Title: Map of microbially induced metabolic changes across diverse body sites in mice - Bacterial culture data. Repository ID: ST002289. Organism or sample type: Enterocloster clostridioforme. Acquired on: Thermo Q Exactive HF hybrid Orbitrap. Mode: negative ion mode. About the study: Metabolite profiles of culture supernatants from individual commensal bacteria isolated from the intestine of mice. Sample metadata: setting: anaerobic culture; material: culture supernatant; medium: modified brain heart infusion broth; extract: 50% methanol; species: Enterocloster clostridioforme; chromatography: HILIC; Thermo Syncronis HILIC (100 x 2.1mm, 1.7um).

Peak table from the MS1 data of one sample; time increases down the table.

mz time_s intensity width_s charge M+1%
291.784 44 1.3e4 3 - -
198.873 44 1.2e4 3 - -
290.852 44 1.2e4 4 - -
188.941 44 1.1e4 8 - -
107.993 44 1.1e4 3 - -
415.694 44 1.1e4 7 1 43
293.781 44 9.7e3 3 - -
336.741 44 9.7e3 3 - -
100.940 44 9.3e3 4 - -
94.004 44 8.0e4 5 - -
269.044 44 4.9e4 6 - -
118.926 44 4.8e4 8 - -
100.945 44 3.2e4 5 - -
176.874 44 2.9e4 4 - -
180.890 44 2.0e4 3 - -
169.904 44 1.8e4 4 - -
106.986 44 1.6e4 3 - -
397.705 44 1.2e4 5 - -
331.855 44 1.1e4 6 - -
328.777 44 1.0e4 5 - -
176.046 44 9.2e3 8 - -
114.934 45 8.7e4 8 - -
399.700 45 4.1e4 5 1 43
416.702 45 3.0e4 5 1 42
140.931 45 2.1e4 4 - -
186.924 45 2.1e4 4 - -
249.806 45 1.2e4 2 - -
257.855 45 1.2e4 5 - -
98.955 45 1.0e4 4 - -
390.868 45 9.1e3 7 - -
226.829 46 4.6e4 5 - -
284.840 46 9.5e3 6 - -
158.900 46 8.9e3 5 - -
277.830 47 2.7e4 4 - -
57.975 47 1.8e4 6 - -
214.858 47 1.3e4 6 - -
100.926 47 1.1e4 3 - -
234.927 47 9.4e3 4 - -
183.897 47 6.3e4 5 - -
316.777 47 6.1e4 5 1 30
275.832 47 5.6e4 5 - -
154.980 47 5.5e4 4 - -
217.853 47 3.8e4 5 1 7
185.895 47 2.5e4 5 - -
137.904 47 2.3e4 5 - -
299.775 47 2.2e4 6 1 34
206.903 47 1.9e4 4 - -
185.894 47 1.7e4 5 - -
235.895 47 1.1e4 5 - -
231.088 47 1.0e4 6 - -
252.878 47 1.0e4 4 - -
139.903 47 9.8e3 5 - -
256.845 47 9.6e3 5 - -
244.003 48 8.7e4 3 - -
249.807 48 5.3e4 4 - -
93.009 48 1.9e4 6 - -
294.830 48 1.8e4 7 1 26
344.813 48 1.6e4 4 - -
226.799 48 1.5e4 4 - -
231.032 48 1.5e4 4 - -
275.884 48 1.4e4 3 - -
228.798 48 1.2e4 4 - -
200.850 48 1.1e4 13 - -
378.699 48 9.4e3 3 - -
253.016 48 9.4e3 3 - -
277.020 48 9.3e3 3 - -
224.802 49 8.5e4 4 - -
61.988 49 7.4e4 6 - -
178.880 49 7.4e4 4 1 2
108.935 49 7.1e4 5 - -
217.016 49 6.4e4 3 - -
157.872 49 6.0e4 4 - -
138.019 49 5.1e4 2 - -
157.870 49 4.1e4 4 - -
151.947 49 3.6e4 4 - -
110.933 49 3.5e4 5 - -
121.913 49 3.5e4 2 - -
215.001 49 3.3e4 4 - -
226.801 49 2.9e4 4 - -
190.842 49 2.1e4 2 - -
234.831 49 1.8e4 2 - -
152.925 49 1.8e4 3 - -
161.913 49 1.7e4 5 - -
159.869 49 1.7e4 3 - -
315.770 49 1.5e4 4 - -
123.911 49 1.4e4 3 - -
98.906 49 1.3e4 3 - -
64.945 49 1.1e4 4 - -
121.029 49 9.4e3 5 - -
125.035 50 8.5e4 5 1 4
106.041 50 1.6e4 4 - -
215.845 50 1.5e4 3 - -
293.175 50 1.3e4 5 - -
100.926 50 7.2e4 5 1 5
131.071 50 7.1e4 3 - -
189.920 50 4.6e4 6 - -
127.039 50 3.9e4 2 - -
101.941 50 3.6e4 8 - -
97.931 50 2.8e4 11 - -
299.160 50 2.8e4 2 - -
